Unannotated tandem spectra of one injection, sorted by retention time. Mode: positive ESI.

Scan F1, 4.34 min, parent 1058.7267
524.3678 999
546.3510 856
104.1074 405
525.3728 396
184.0724 395
487.2790 349
547.3563 246
1047.7355 211
538.3816 89
1048.7333 88
506.3546 72
548.3575 63
524.2961 62
488.2793 58
526.3721 57
341.3096 52
489.2832 43
1047.5989 42
105.1082 37
1049.7444 35
536.3708 34
627.4581 30
86.1032 30
507.3016 29
180.0866 27
341.1606 27
539.4336 27
797.0173 27
880.4183 27
518.3152 26
587.3416 26
86.0789 25
87.0463 25
253.2782 25
488.2288 25
507.3674 25

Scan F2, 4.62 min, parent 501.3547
501.3546 999
184.8864 41
79.0421 32
210.9653 32
301.2159 31
325.0252 27
186.0600 25
184.0703 25
499.3596 20
461.2401 19

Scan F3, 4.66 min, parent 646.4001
469.3644 999
470.3670 383
199.0205 107
646.3957 95
471.3731 88
165.0922 34
468.3555 33
181.0104 33
451.3534 28
627.3868 28
166.0981 23
184.0726 20

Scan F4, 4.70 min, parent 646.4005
469.3636 999
470.3681 271
199.0217 157
184.0747 131
646.4025 90
471.3689 67
468.3519 55
180.9938 37
217.0337 32
204.0808 30
469.0440 28
240.0563 27
187.0831 27
294.2205 27
628.3849 27
133.0997 25
627.3828 25
246.9171 25
166.0940 24
175.1452 24
138.0573 23
449.3601 23
270.1867 22
202.0688 22
249.9806 22
348.0063 22
451.3437 22
181.0139 21
157.0072 20
200.0292 20

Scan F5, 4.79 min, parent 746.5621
184.0722 999
177.1133 181
185.0777 159
138.0595 79
363.0020 74
151.1085 70
300.2903 68
109.1007 65
186.0436 63
603.5127 63
387.3020 61
265.2535 59
153.0214 57
226.9543 57
389.2586 57
500.3556 57
544.3488 57
516.7734 55
568.3431 55
746.5695 54
313.2668 50
318.2905 46
605.5415 46
133.0823 44
216.9305 44
604.5196 42
546.3494 41
467.3547 39
475.2200 39
282.2798 37

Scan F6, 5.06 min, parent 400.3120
400.3116 999
184.8898 289
159.1263 173
169.9503 159
148.9232 154
339.2509 154
296.2048 145
357.1753 140
255.2015 112

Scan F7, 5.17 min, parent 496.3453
184.0741 999
104.1062 234
323.3570 109
258.1064 80
98.9854 78
123.1187 73
210.1043 73
85.0936 67
221.9216 61
420.3134 59
133.0839 57
322.3126 57
478.3239 54
125.0005 52
340.3543 52
163.0127 50
479.3359 50
453.3314 48
185.0672 46
322.3452 38

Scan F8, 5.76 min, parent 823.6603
441.3335 999
423.3229 912
184.0745 711
424.3243 440
442.3333 348
146.9778 189
425.3231 184
640.6065 123
764.6023 92
162.9115 90
762.5447 90
422.7249 85
641.5956 85
192.9292 80
226.0672 80
373.0990 80
635.6147 80
252.2841 77
435.8491 77
283.2774 75
442.2540 75
495.3481 75
208.8937 73
310.0233 73
421.3073 73
441.2513 73
705.5450 73
642.5546 65
641.5447 63
443.3557 58
571.4716 56
423.9735 48

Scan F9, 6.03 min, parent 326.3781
326.3755 999
186.2194 582
184.2058 161
187.2234 150
242.1029 81
243.1451 74
146.0982 71
324.2787 71
200.0892 69
285.1473 69

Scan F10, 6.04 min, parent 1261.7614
366.1385 999
204.0860 697
186.0758 379
144.0665 143
367.1434 141
138.0556 95
126.0560 71
205.0882 71
168.0695 60
205.0633 49
368.1403 44
204.0374 42
554.5021 40
187.0772 39
146.9926 33
780.5411 33
108.0452 31
572.5218 31
85.0494 30
139.0564 27
573.1432 27
830.5891 26
300.2765 24
782.5696 24
90.0538 24
365.8531 23
367.1951 23
823.6740 22
282.2714 21
573.4600 21
754.5424 21
528.1916 21

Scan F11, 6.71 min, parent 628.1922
355.0695 999
299.0613 731
223.0632 645
225.0419 403
285.0094 350
356.0712 333
359.0292 310
371.0987 275
167.0567 233
286.0097 222
303.0211 193
374.0785 189
373.0809 185
357.0662 183
300.0619 161
281.0538 146
282.0510 119
224.0665 118
341.0118 110
301.0578 103
283.0412 101
226.0465 95
266.9976 88
149.0437 86
361.0269 86
268.9841 85
331.1038 85
207.0391 84
297.0824 80
429.0887 79
209.0117 75
287.0060 73
354.9935 73
227.0243 71
228.0155 70
430.0872 70

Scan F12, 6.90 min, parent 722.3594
722.3589 999
184.0728 574
399.1283 112
292.2963 106
123.0816 101
587.2902 101
593.0356 98
159.1086 96
337.1669 96
557.8574 96
274.0990 93
196.0726 90
196.1706 90
310.3048 90
571.6901 90
87.0388 88
104.0540 88
290.2679 88
293.2850 88
429.2845 88
646.0494 88
706.1873 88
119.0880 85
123.0374 85
137.1298 85
219.0680 85
711.4838 85
120.0869 82
450.3015 82
215.1041 80
368.1687 80
446.2581 80
705.6816 74
702.3798 64
579.5232 53

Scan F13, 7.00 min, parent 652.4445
218.1533 999
435.2988 702
264.2672 326
436.3021 250
184.0745 225
219.1575 173
634.6386 94
178.1218 76
636.5924 75
266.2796 69
218.1065 68
437.3088 68
282.2834 67
111.0436 63
265.2644 62
284.2976 58
283.2639 51
283.2893 51
297.2406 51
368.3846 51
632.6309 50
313.3420 48
300.3248 47
437.2574 47
635.6451 47
220.1628 46
110.1013 45
176.1041 45
435.4370 45
633.6396 45
354.2049 43
135.1159 42
179.1045 42
250.2480 42
185.0720 41
279.2996 41

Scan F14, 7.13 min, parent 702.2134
355.0694 999
299.0619 869
223.0638 854
184.0735 749
359.0281 539
285.0093 268
303.0202 257
360.0292 244
281.0488 236
356.0705 236
167.0554 234
225.0434 229
429.0875 225
301.0576 206
371.0998 202
357.0676 196
373.0811 192
300.0609 184
227.0407 161
297.0797 148
341.0163 142
361.0273 138
298.0782 121
430.0918 110
286.0125 98
149.0447 96
254.2381 91
287.0019 91
358.9865 91
224.0621 80
358.0634 80
374.0780 79
431.0988 76
267.0004 75
304.0201 73
268.9776 72

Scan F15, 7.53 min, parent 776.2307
355.0692 999
359.0285 861
299.0633 681
356.0720 485
371.0996 388
285.0098 385
223.0635 377
429.0939 353
300.0508 261
266.9992 248
372.0962 242
167.0575 226
357.0702 224
168.0558 215
430.0852 205
297.0783 202
264.2713 191
281.0534 191
355.0196 186
301.0536 180
268.9772 164
341.0173 162
373.0846 162
184.0761 143
225.0441 143
304.0218 143
185.0751 137
300.2902 135
374.0810 127
415.0449 127
445.1172 127
361.0283 124
360.0320 116
303.0235 113
375.0826 113
157.0905 110

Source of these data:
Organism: Mus musculus
Acquired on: impact
Study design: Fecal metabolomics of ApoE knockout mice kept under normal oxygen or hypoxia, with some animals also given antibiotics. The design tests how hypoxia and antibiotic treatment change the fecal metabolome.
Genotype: ApoE knockout
Material: feces
Project: ApoE-Knockout Mice Hypoxia Antibiotics
